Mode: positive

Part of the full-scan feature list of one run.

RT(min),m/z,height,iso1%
8.15,818.598,4.4e3,32
8.15,699.530,4.2e3,-
8.15,898.551,3.6e3,42
8.15,805.060,3.3e3,-
8.15,283.265,3.2e3,-
8.15,305.157,3.0e3,-
8.15,380.208,1.6e4,22
8.15,876.569,5.5e3,40
8.15,283.261,3.8e3,-
8.16,681.571,7.9e3,49
8.16,248.055,3.3e3,-
8.16,349.182,3.0e3,-
8.17,682.585,3.3e3,-
8.18,651.564,5.2e3,41
8.19,383.203,9.0e3,-
8.19,425.212,5.0e3,23
8.19,158.153,2.8e3,-
8.20,236.070,4.8e3,-
8.21,719.625,4.8e3,52
8.21,218.151,3.0e3,-
8.22,194.153,1.4e4,16
8.22,351.287,2.9e3,-
8.23,451.316,7.9e3,30
8.23,793.588,2.8e3,-
8.25,494.563,7.3e3,36
8.25,229.139,6.9e3,-
8.25,280.095,3.0e3,-
8.25,359.240,5.6e3,-
8.25,428.335,4.5e3,-
8.26,354.284,6.1e3,24
8.26,236.070,5.1e3,-
8.28,148.086,4.0e3,-
8.28,516.387,3.0e3,-
8.28,217.104,5.8e3,-
8.29,229.142,7.1e3,-
8.29,445.332,3.2e3,-
8.29,319.298,6.3e3,21
8.30,280.098,3.0e3,-
8.31,766.567,1.8e4,-
8.32,261.130,5.6e3,-
8.32,610.573,3.2e3,43
8.33,744.568,7.2e3,-
8.33,677.558,3.9e3,45
8.33,445.337,2.8e3,-
8.34,247.167,3.9e3,-
8.35,767.569,7.1e3,-
8.35,665.459,3.9e3,-
8.36,229.139,7.2e3,-
8.36,166.104,5.0e3,-
8.37,341.303,8.6e3,28
8.37,312.089,4.5e3,-
8.37,445.331,2.9e3,-
8.39,633.150,3.1e3,61
8.41,136.021,4.9e3,-
8.42,236.073,4.6e3,-
8.42,584.265,5.6e3,-
8.43,299.139,8.2e3,14
8.43,149.081,4.7e3,-
8.43,585.267,3.7e3,36
8.44,229.142,6.7e3,-
8.45,236.070,4.9e3,-
8.45,522.594,8.3e3,39
8.45,776.586,3.9e3,-
8.46,522.598,9.4e3,35
8.46,685.433,5.9e3,44
8.46,663.453,1.5e4,-
8.47,737.516,4.5e3,41
8.47,709.506,4.1e3,-
8.48,693.492,6.5e3,39
8.48,688.533,1.5e4,-
8.49,689.550,6.3e3,-
8.50,217.104,5.4e3,-
8.50,644.507,1.7e4,32
8.50,649.463,1.2e4,34
8.51,209.203,1.6e4,-
8.51,332.335,1.3e4,-
8.51,478.335,2.8e3,-
8.51,628.513,3.1e3,-
8.52,605.437,2.1e4,32
8.52,600.482,1.8e4,31
8.52,556.456,1.5e4,32
8.52,512.430,4.5e3,34
8.52,584.484,3.8e3,-
8.52,540.463,3.2e3,33
8.53,517.386,1.7e4,27
8.53,229.142,7.1e3,-
8.57,229.139,6.2e3,-
8.59,220.026,4.2e3,-
8.59,413.471,5.7e3,-
8.59,429.239,3.3e3,27
8.59,669.424,3.1e3,-
8.61,338.337,3.7e3,-
8.62,166.101,4.8e3,-
8.63,236.073,4.7e3,-
8.65,234.040,1.6e4,-
8.65,338.342,3.3e3,-
8.66,755.536,5.9e3,-
8.66,217.104,5.0e3,-
8.68,550.629,5.8e3,45
8.70,706.535,3.1e3,-
8.74,248.055,3.9e3,-
8.74,414.270,3.3e3,-
8.75,414.264,3.1e3,-
8.75,321.313,2.0e4,24
8.75,338.673,1.0e4,6
8.75,339.536,7.8e3,-
8.75,220.023,4.9e3,-
8.75,303.302,4.0e3,31
8.78,229.142,4.3e3,-
8.80,217.104,4.4e3,-
8.83,312.326,7.5e3,24
8.85,217.104,4.4e3,-
8.86,441.297,2.7e3,30
8.90,520.509,1.6e4,32
8.90,560.498,5.8e3,41
8.94,493.309,6.2e3,-
8.97,166.098,3.4e3,-
9.00,209.203,1.8e4,-
9.00,280.100,8.4e3,-
9.00,338.345,8.3e3,-
9.00,310.311,6.0e3,-
9.00,167.995,5.7e3,-
9.00,141.000,4.5e3,-
9.00,382.314,3.4e3,-
9.00,132.051,3.1e3,-
9.00,133.063,2.8e3,-
9.01,229.142,4.0e3,-
9.01,359.238,3.5e3,-
9.01,236.070,2.9e3,-
9.01,425.213,2.8e3,-
9.02,149.931,1.4e4,-
9.05,261.130,3.7e3,-
9.10,229.139,4.1e3,-
9.17,787.602,3.2e3,-
9.21,217.104,4.3e3,-
9.21,229.142,4.0e3,-
9.26,147.931,1.5e4,-
9.27,229.139,4.4e3,-
9.29,217.104,4.7e3,-
9.30,236.070,2.9e3,-
9.34,217.107,5.0e3,-
9.36,229.139,4.9e3,-
9.39,166.103,4.6e3,-
9.40,229.142,4.9e3,-
9.40,236.070,3.1e3,-
9.41,359.238,2.7e3,-
9.42,229.139,5.3e3,-
9.43,236.073,3.3e3,-
9.47,236.070,3.1e3,-
9.50,312.329,1.5e4,-
9.50,316.933,7.0e3,-
9.50,141.000,6.3e3,-
9.50,167.994,6.1e3,-
9.50,339.348,3.6e3,-
9.51,166.102,5.2e3,-
9.51,220.023,4.9e3,-
9.51,236.073,4.0e3,-
9.52,493.313,8.9e3,-
9.52,229.139,6.0e3,-
9.55,194.152,6.8e3,-
9.55,279.092,6.5e3,-
9.56,553.388,1.4e4,33
9.56,531.406,6.0e3,-
9.56,166.106,5.1e3,-
9.58,248.055,3.2e3,-
9.63,806.557,3.3e3,-
9.63,229.139,6.1e3,-
9.66,217.104,7.6e3,-
9.67,780.552,5.9e3,-
9.67,166.106,5.3e3,-
9.78,493.314,8.1e3,-
9.78,217.104,6.9e3,-
9.78,229.142,5.5e3,-
9.78,236.073,3.6e3,-
9.79,236.070,3.4e3,-
9.81,236.073,3.9e3,-
9.82,279.092,5.5e3,-
9.94,166.101,4.1e3,-
9.95,784.577,3.5e3,-
10.00,194.154,7.7e3,-
10.00,316.933,7.6e3,-
10.00,393.211,7.5e3,-
10.00,141.000,7.4e3,-
10.00,167.995,6.0e3,-
10.01,125.084,1.9e4,-
10.01,413.263,3.1e3,-
10.01,808.579,1.1e4,-
10.01,217.104,8.0e3,-
10.01,787.602,4.3e3,-
10.01,494.317,2.9e3,-
10.03,532.385,6.0e3,-
10.03,784.582,4.3e3,-
10.03,123.091,1.0e4,-
10.04,229.142,6.6e3,-
10.07,166.103,4.6e3,-
10.14,444.329,2.8e3,-
10.16,147.928,7.1e3,-
10.17,229.142,6.8e3,-
10.19,361.233,2.7e3,-
10.19,217.104,7.8e3,-
10.19,236.070,4.1e3,-
10.20,248.055,3.3e3,-
10.21,430.378,4.6e3,27
10.21,429.371,6.6e3,-
10.22,782.564,2.3e4,-
10.22,166.106,4.9e3,-
10.22,220.023,4.9e3,-
10.22,194.152,6.1e3,-
10.22,532.383,5.5e3,34
10.23,405.260,8.4e3,-
10.23,494.315,2.8e3,-
10.41,361.231,2.9e3,-
10.42,532.384,5.0e3,33
10.48,147.930,1.0e4,-
10.49,152.117,2.7e3,-
10.49,137.107,3.2e3,-
10.49,164.118,2.9e3,-
10.50,393.212,8.0e3,-
10.50,280.098,7.6e3,-
10.50,141.001,7.1e3,-
10.50,370.354,6.2e3,-
10.51,111.091,1.5e4,-
10.51,138.102,8.2e3,-
10.51,150.102,6.3e3,-
10.51,274.273,3.8e3,-
10.51,109.075,5.2e3,-
10.53,125.086,2.3e4,-
10.53,97.075,7.9e3,-
10.55,194.152,7.3e3,16
10.57,279.092,8.4e3,-
10.57,185.114,7.8e3,-
10.57,338.339,3.2e3,-
10.57,220.023,2.7e3,-
10.57,100.112,4.0e3,-
10.57,316.930,3.3e3,-
10.58,149.931,9.8e3,-
10.58,301.075,5.4e3,19
10.58,254.138,4.6e3,-
10.58,425.212,3.6e3,-
10.58,177.112,3.5e3,-
10.58,437.195,3.2e3,30
10.58,669.417,1.9e4,32
10.58,361.235,1.5e4,-
10.58,217.104,1.3e4,-
10.58,121.966,1.3e4,-
10.58,359.239,1.3e4,18
10.58,166.107,1.1e4,-
10.58,713.441,9.0e3,36
10.58,532.385,7.6e3,29
10.58,123.963,6.5e3,-
10.58,189.113,5.9e3,-
10.58,326.876,4.6e3,16
10.58,879.735,4.0e3,-
10.58,421.207,3.9e3,-
10.58,162.102,3.6e3,-
10.58,62.931,3.5e3,-
10.58,441.298,3.0e3,-
10.59,158.963,1.9e4,-
10.59,148.087,1.0e4,-
10.59,576.409,8.2e3,-
10.59,479.249,6.8e3,-
10.59,110.071,5.3e3,-
10.59,204.123,4.4e3,-
10.59,207.123,3.5e3,-
10.59,950.477,3.0e3,-
10.59,393.208,1.4e4,-
10.59,437.235,1.2e4,-
10.59,309.088,9.0e3,-
10.60,749.513,1.8e4,-
10.60,816.586,1.7e4,-
10.60,818.595,1.5e4,-
10.60,721.472,1.3e4,-
10.60,896.543,1.1e4,-
10.60,820.608,8.7e3,-
10.60,860.614,6.7e3,-
10.60,198.938,2.1e4,-
10.60,836.610,2.0e4,36
10.60,273.914,2.0e4,-
10.60,750.041,1.9e4,-
10.60,842.519,1.8e4,59
10.60,494.809,1.8e4,-
10.60,385.901,1.3e4,-
10.60,785.069,1.2e4,69
10.60,784.867,1.2e4,-
10.60,385.281,1.1e4,-
10.60,806.078,9.4e3,-
10.60,257.939,9.0e3,-
10.60,830.562,9.0e3,-
10.60,771.053,8.7e3,-
10.60,781.060,7.6e3,-
10.60,762.484,6.9e3,-
10.60,199.951,5.5e3,-
10.60,762.025,5.5e3,-
10.60,526.288,4.2e3,-
10.61,721.579,2.3e4,-
10.61,405.785,2.3e4,55
10.61,395.757,2.1e4,35
10.61,381.741,2.1e4,44
10.61,463.741,2.0e4,-
10.61,404.785,2.0e4,55
10.61,502.323,2.0e4,-
10.61,700.526,1.9e4,58
10.61,601.519,1.8e4,39
10.61,753.537,1.7e4,-
10.61,689.557,1.6e4,57
10.61,386.761,1.6e4,-
10.61,339.219,1.6e4,-
10.61,702.544,1.6e4,-
10.61,477.754,1.6e4,-
10.61,797.622,1.6e4,-
10.61,394.750,1.5e4,41
10.61,364.258,1.5e4,-
10.61,707.538,1.5e4,-
10.61,383.789,1.4e4,-
10.61,729.581,1.4e4,70
10.61,717.586,1.4e4,-
10.61,426.319,1.4e4,46
10.61,361.271,1.3e4,-
10.61,772.054,1.1e4,-
10.61,336.219,1.0e4,-
10.61,346.259,9.6e3,-
10.61,788.041,9.2e3,-
10.61,362.757,9.2e3,-
10.61,490.811,8.7e3,-
10.61,382.748,8.3e3,-
10.61,331.842,8.2e3,-
10.61,794.071,8.0e3,-
10.61,611.537,7.1e3,-
10.61,775.037,7.0e3,-
10.61,744.053,6.9e3,-
10.61,360.849,6.3e3,-
10.61,548.403,6.2e3,-
10.61,760.044,6.1e3,-
10.61,377.737,6.0e3,-
10.61,583.504,5.9e3,-
10.61,476.744,5.8e3,-
10.61,264.268,5.8e3,-
10.61,422.727,5.7e3,-
10.61,360.220,5.6e3,-
10.61,599.499,5.5e3,-
10.61,427.324,5.5e3,-
10.61,625.512,5.4e3,-
10.61,373.757,5.3e3,-
10.61,369.743,5.1e3,-
10.61,399.977,5.0e3,-
10.61,828.531,4.4e3,-
10.61,469.771,3.8e3,-
10.61,418.289,3.7e3,-
10.61,815.696,1.8e4,42
10.61,390.763,1.6e4,-
10.61,716.515,1.6e4,-
10.61,575.499,1.6e4,41
10.61,627.530,1.6e4,43
10.61,472.734,1.5e4,92
10.61,605.549,1.4e4,39
10.61,421.223,1.3e4,54
10.61,420.767,1.2e4,-
10.61,242.913,1.1e4,-
10.61,408.771,1.0e4,-
10.61,422.232,9.7e3,-
10.61,143.980,8.5e3,-
10.61,485.742,7.0e3,-
10.61,476.309,6.8e3,-
10.61,838.625,6.5e3,-
10.61,423.228,5.9e3,-
10.61,410.763,5.3e3,-
10.61,502.496,5.2e3,-
10.61,265.900,5.2e3,-
10.61,494.240,4.8e3,-
10.61,801.050,4.7e3,-
10.61,523.213,4.7e3,-
10.61,537.717,4.4e3,-
10.61,294.832,4.3e3,-
10.61,484.729,3.4e3,-
10.62,287.888,2.3e4,-
10.62,577.518,1.9e4,45
10.62,335.169,1.3e4,-
10.62,248.900,1.3e4,-
10.62,337.180,1.3e4,-
10.62,406.749,1.3e4,-
10.62,347.817,1.3e4,-
10.62,370.246,9.6e3,73
10.62,299.890,8.6e3,-
10.62,489.226,5.5e3,-
10.62,480.720,5.4e3,-
10.62,135.991,4.7e3,-
10.62,278.027,4.1e3,-
10.62,629.552,4.0e3,-
10.62,463.268,3.8e3,-
10.62,802.496,3.8e3,-
10.62,393.742,2.8e3,-
10.63,953.430,2.3e4,33
10.63,124.956,1.6e4,-
10.63,100.956,1.3e4,-
10.63,951.418,8.7e3,-
10.63,979.443,8.5e3,-
10.63,167.985,8.1e3,-
10.63,261.891,7.8e3,-
10.63,155.975,5.6e3,-
10.63,263.888,4.5e3,-
